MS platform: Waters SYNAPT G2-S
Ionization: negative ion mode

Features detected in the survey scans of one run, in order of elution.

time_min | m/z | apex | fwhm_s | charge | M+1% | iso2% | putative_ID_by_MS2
1.85 | 197.045 | 1.1e4 | 12 | - | - | - |
1.85 | 310.115 | 1.0e4 | 17 | - | - | - |
1.85 | 145.062 | 7.1e3 | 20 | - | - | - |
1.85 | 149.046 | 6.4e3 | 24 | - | - | - |
1.85 | 147.067 | 5.0e3 | 17 | - | - | - |
1.85 | 379.063 | 4.3e3 | 33 | - | - | - |
1.85 | 394.134 | 3.4e3 | 17 | - | - | - |
1.85 | 181.098 | 2.8e3 | 17 | - | - | - |
1.93 | 278.069 | 1.5e5 | 12 | - | - | - | C10H16NO6S-
1.93 | 303.071 | 1.1e5 | 16 | 1 | 13 | - |
1.93 | 377.143 | 4.0e4 | 21 | 1 | 16 | - |
1.93 | 232.975 | 3.6e4 | 12 | 1 | 8 | - |
1.93 | 100.004 | 3.0e4 | 17 | - | - | - |
1.93 | 191.056 | 2.5e4 | 16 | - | - | - |
1.93 | 393.101 | 1.8e4 | 12 | - | - | - |
1.93 | 277.001 | 1.2e4 | 16 | - | - | - |
1.93 | 220.976 | 1.1e4 | 16 | - | - | - |
1.93 | 300.051 | 1.1e4 | 20 | - | - | - |
1.93 | 153.019 | 9.4e3 | 25 | - | - | - |
1.93 | 329.085 | 8.1e3 | 20 | - | - | - |
1.93 | 214.072 | 7.1e3 | 12 | - | - | - |
1.93 | 315.071 | 6.9e3 | 49 | - | - | - |
1.93 | 229.118 | 6.0e3 | 37 | - | - | - |
1.93 | 142.051 | 4.2e3 | 12 | - | - | - |
1.93 | 241.976 | 3.3e3 | 20 | - | - | - |
1.99 | 206.996 | 5.5e5 | 16 | - | - | - |
1.99 | 246.991 | 5.2e5 | 17 | 1 | 7 | 4 | C8H7O7S-
1.99 | 167.035 | 1.5e5 | 17 | - | - | - |
1.99 | 233.012 | 5.3e4 | 29 | 1 | 10 | 5 | C8H9O6S-
1.99 | 343.065 | 4.6e4 | 17 | - | - | - |
1.99 | 357.081 | 3.1e4 | 20 | 1 | 20 | - |
1.99 | 370.076 | 2.6e4 | 17 | - | - | - |
1.99 | 262.986 | 1.9e4 | 25 | - | - | - |
1.99 | 203.001 | 1.7e4 | 16 | - | - | - |
1.99 | 249.006 | 1.6e4 | 17 | - | - | - |
1.99 | 193.035 | 8.2e3 | 21 | - | - | - |
1.99 | 148.040 | 7.8e3 | 21 | - | - | - |
1.99 | 230.012 | 7.7e3 | 37 | - | - | - |
1.99 | 308.076 | 7.5e3 | 12 | - | - | - |
1.99 | 108.021 | 6.7e3 | 17 | - | - | - |
1.99 | 153.055 | 5.6e3 | 49 | - | - | - |
1.99 | 258.007 | 4.6e3 | 17 | - | - | - |
1.99 | 239.997 | 4.5e3 | 16 | - | - | - |
1.99 | 365.048 | 4.2e3 | 21 | - | - | - |
1.99 | 162.022 | 3.8e3 | 41 | - | - | - |
1.99 | 210.076 | 3.5e3 | 20 | - | - | - |
1.99 | 245.113 | 3.3e3 | 16 | - | - | - |
1.99 | 183.029 | 3.2e3 | 12 | - | - | - |
1.99 | 264.090 | 3.0e3 | 24 | - | - | - |
2.05 | 194.045 | 5.5e5 | 12 | 1 | 23 | - | C9H8NO4-
2.05 | 150.056 | 1.8e5 | 12 | - | - | - | C8H8NO2-
2.05 | 258.991 | 1.7e5 | 16 | - | - | - |
2.05 | 230.996 | 1.6e5 | 12 | - | - | - |
2.05 | 375.128 | 1.6e5 | 12 | 1 | 14 | - |
2.05 | 216.980 | 1.3e5 | 16 | - | - | - |
2.05 | 218.996 | 1.3e5 | 16 | - | - | - |
2.05 | 137.024 | 1.1e5 | 12 | 1 | 8 | - |
2.05 | 284.124 | 3.0e4 | 16 | - | - | - |
2.05 | 242.012 | 2.4e4 | 16 | - | - | - |
2.05 | 267.097 | 1.9e4 | 16 | - | - | - |
2.05 | 227.103 | 1.9e4 | 16 | - | - | - |
2.05 | 341.084 | 1.5e4 | 21 | - | - | - |
2.05 | 363.162 | 1.5e4 | 17 | - | - | - |
2.05 | 270.006 | 1.2e4 | 12 | - | - | - |
2.05 | 139.040 | 8.4e3 | 16 | - | - | - |
2.05 | 343.101 | 7.3e3 | 16 | - | - | - |
2.05 | 123.045 | 7.1e3 | 16 | - | - | - |
2.05 | 413.106 | 6.2e3 | 16 | - | - | - |
2.05 | 291.016 | 4.3e3 | 41 | - | - | - |
2.05 | 277.037 | 4.1e3 | 24 | - | - | - |
2.05 | 415.123 | 3.9e3 | 24 | - | - | - |
2.05 | 180.066 | 3.9e3 | 24 | - | - | - |
2.05 | 545.057 | 3.8e3 | 17 | - | - | - |
2.05 | 335.097 | 3.7e3 | 17 | - | - | - |
2.05 | 187.061 | 3.6e3 | 12 | - | - | - |
2.05 | 345.080 | 2.9e3 | 17 | - | - | - |
2.05 | 427.121 | 2.9e3 | 29 | - | - | - |
2.13 | 204.981 | 2.9e5 | 17 | - | - | - | C6H5O6S-
2.13 | 303.017 | 2.2e5 | 13 | - | - | - |
2.13 | 247.027 | 1.6e5 | 17 | - | - | - |
2.13 | 361.149 | 1.3e5 | 17 | 1 | 16 | - |
2.13 | 330.027 | 1.1e5 | 17 | - | - | - |
2.13 | 227.997 | 7.3e4 | 25 | 1 | 10 | 5 | C8H6NO5S-
2.13 | 144.045 | 5.7e4 | 13 | 1 | 11 | - |
2.13 | 205.071 | 4.2e4 | 21 | - | - | - |
2.13 | 125.024 | 3.4e4 | 17 | - | - | - |
2.13 | 415.159 | 3.4e4 | 13 | - | - | - |
2.13 | 371.096 | 2.4e4 | 13 | 1 | 17 | - |
2.13 | 417.174 | 1.2e4 | 21 | 1 | 21 | - |
2.13 | 274.038 | 1.2e4 | 17 | - | - | - |
2.13 | 347.097 | 1.1e4 | 17 | - | - | - |
2.13 | 259.027 | 8.5e3 | 17 | - | - | - |
2.13 | 543.131 | 7.6e3 | 17 | - | - | - |
2.13 | 157.050 | 6.8e3 | 17 | - | - | - |
2.13 | 399.091 | 6.4e3 | 25 | - | - | - |
2.13 | 234.991 | 5.5e3 | 12 | - | - | - |
2.13 | 252.087 | 5.1e3 | 21 | - | - | - |
2.13 | 123.009 | 5.0e3 | 21 | - | - | - |
2.13 | 288.054 | 4.9e3 | 17 | - | - | - |
2.13 | 327.070 | 4.9e3 | 33 | - | - | - |
2.13 | 393.078 | 4.3e3 | 13 | - | - | - |
2.13 | 143.071 | 3.9e3 | 17 | - | - | - |
2.13 | 187.006 | 3.6e3 | 16 | - | - | - |
2.13 | 301.128 | 3.3e3 | 25 | - | - | - |
2.19 | 188.986 | 1.2e6 | 21 | - | - | - | C6H5O5S-
2.19 | 109.029 | 1.6e5 | 12 | - | - | - |
2.19 | 121.029 | 3.8e4 | 13 | - | - | - |
2.19 | 305.032 | 3.2e4 | 13 | - | - | - |
2.19 | 175.061 | 2.5e4 | 21 | - | - | - |
2.19 | 169.087 | 1.4e4 | 25 | - | - | - |
2.19 | 338.087 | 1.4e4 | 33 | - | - | - |
2.19 | 293.014 | 9.2e3 | 21 | - | - | - |
2.19 | 137.060 | 8.6e3 | 17 | - | - | - |
2.19 | 293.122 | 7.4e3 | 13 | - | - | - |
2.19 | 217.017 | 7.3e3 | 22 | - | - | - |
2.19 | 213.076 | 7.2e3 | 17 | - | - | - |
2.19 | 401.143 | 6.5e3 | 17 | - | - | - |
2.19 | 423.148 | 5.5e3 | 29 | - | - | - |
2.19 | 119.051 | 4.9e3 | 12 | - | - | - |
2.19 | 292.085 | 4.5e3 | 24 | - | - | - |
2.19 | 303.144 | 4.4e3 | 12 | - | - | - |
2.19 | 115.040 | 3.9e3 | 24 | - | - | - |
2.19 | 211.060 | 3.4e3 | 21 | - | - | - |
2.27 | 273.007 | 3.8e5 | 17 | - | - | - | C10H9O7S-
2.27 | 261.007 | 3.5e5 | 12 | 1 | 8 | 4 |
2.27 | 275.022 | 1.8e5 | 17 | - | - | - |
2.27 | 193.050 | 9.6e4 | 22 | - | - | - |
2.27 | 359.133 | 7.4e4 | 17 | 1 | 15 | - |
2.27 | 181.050 | 3.8e4 | 17 | - | - | - |
2.27 | 179.035 | 3.3e4 | 25 | - | - | - |
2.27 | 242.996 | 2.2e4 | 25 | - | - | - |
2.27 | 653.132 | 1.6e4 | 13 | - | - | - |
2.27 | 289.001 | 1.5e4 | 21 | - | - | - |
2.27 | 135.045 | 1.4e4 | 22 | - | - | - |
2.27 | 134.037 | 1.2e4 | 25 | - | - | - |
2.27 | 307.121 | 9.6e3 | 12 | - | - | - |
2.27 | 443.190 | 9.4e3 | 17 | - | - | - |
2.27 | 158.082 | 9.4e3 | 12 | - | - | - |
2.27 | 277.001 | 9.3e3 | 21 | - | - | - |
2.27 | 163.040 | 7.5e3 | 25 | - | - | - |
2.27 | 399.128 | 6.9e3 | 17 | - | - | - |
2.27 | 369.081 | 6.8e3 | 50 | 1 | 28 | - |
2.27 | 195.066 | 6.7e3 | 17 | - | - | - |
2.27 | 413.143 | 6.5e3 | 25 | - | - | - |
2.27 | 248.096 | 5.0e3 | 21 | - | - | - |
2.27 | 209.043 | 4.9e3 | 25 | - | - | - |
2.27 | 149.061 | 4.9e3 | 25 | - | - | - |
2.27 | 419.190 | 4.7e3 | 29 | - | - | - |
2.27 | 162.056 | 4.6e3 | 50 | - | - | - |
2.27 | 229.017 | 4.4e3 | 21 | - | - | - |
2.27 | 385.112 | 4.4e3 | 25 | - | - | - |
2.33 | 172.991 | 2.5e6 | 25 | - | - | - | C6H6O4S [M-H]-
2.33 | 245.011 | 4.8e4 | 17 | - | - | - |
2.33 | 160.040 | 1.7e4 | 17 | - | - | - |
2.33 | 255.087 | 8.5e3 | 21 | - | - | - |
2.33 | 261.087 | 7.1e3 | 22 | - | - | - |
2.42 | 212.003 | 7.0e6 | 16 | - | - | - |
2.42 | 218.996 | 1.3e5 | 16 | - | - | - |
2.42 | 132.045 | 9.3e4 | 21 | - | - | - |
2.42 | 215.001 | 4.3e4 | 12 | - | - | - |
2.42 | 161.024 | 1.2e4 | 21 | - | - | - |
2.42 | 124.016 | 5.9e3 | 36 | - | - | - |
2.48 | 178.051 | 1.6e6 | 12 | 1 | 8 | - | C9H8NO3-
2.48 | 134.061 | 3.7e5 | 12 | - | - | - |
2.48 | 145.061 | 2.6e5 | 17 | - | - | - |
2.48 | 295.128 | 4.4e4 | 24 | - | - | - |
2.48 | 167.037 | 2.9e4 | 21 | - | - | - |
2.48 | 250.071 | 2.6e4 | 12 | - | - | - |
2.48 | 289.037 | 2.2e4 | 12 | - | - | - |
2.48 | 269.113 | 8.3e3 | 16 | - | - | - |
2.48 | 128.035 | 6.6e3 | 29 | - | - | - |
2.48 | 217.107 | 6.5e3 | 25 | - | - | - |
2.48 | 306.100 | 5.0e3 | 29 | - | - | - |
2.48 | 206.082 | 4.6e3 | 12 | - | - | - |
2.48 | 210.076 | 3.8e3 | 21 | - | - | - |
2.48 | 355.101 | 3.3e3 | 34 | - | - | - |
2.54 | 230.996 | 6.7e5 | 16 | 1 | 7 | 3 | C8H7O6S-
2.54 | 151.040 | 1.7e5 | 16 | - | - | - |
2.54 | 241.118 | 1.7e5 | 16 | 1 | 10 | - |
2.54 | 287.022 | 7.0e4 | 12 | - | - | - |
2.54 | 373.112 | 4.2e4 | 16 | - | - | - |
2.54 | 367.101 | 3.6e4 | 25 | 1 | 16 | - |
2.54 | 399.164 | 3.1e4 | 16 | 1 | 21 | - |
2.54 | 383.042 | 2.3e4 | 21 | 1 | 16 | - |
2.54 | 261.006 | 1.9e4 | 16 | - | - | - |
2.54 | 233.011 | 1.8e4 | 16 | - | - | - |
2.54 | 335.133 | 1.1e4 | 16 | - | - | - |
2.54 | 357.117 | 9.3e3 | 24 | - | - | - |
2.54 | 361.112 | 8.5e3 | 16 | - | - | - |
2.54 | 395.094 | 7.2e3 | 34 | - | - | - |
2.54 | 263.022 | 6.1e3 | 17 | - | - | - |
2.54 | 207.065 | 5.3e3 | 21 | - | - | - |
2.54 | 341.122 | 5.3e3 | 34 | - | - | - |
2.62 | 401.179 | 2.8e5 | 17 | 1 | 17 | - | C19H29O9-
2.62 | 259.117 | 2.5e4 | 20 | - | - | - |
2.62 | 403.193 | 2.4e4 | 25 | - | - | - |
2.62 | 379.158 | 1.3e4 | 12 | - | - | - |
2.62 | 445.205 | 1.0e4 | 17 | 1 | 24 | - |
2.62 | 429.210 | 9.1e3 | 20 | 1 | 23 | - |
2.62 | 393.047 | 6.5e3 | 12 | - | - | - |
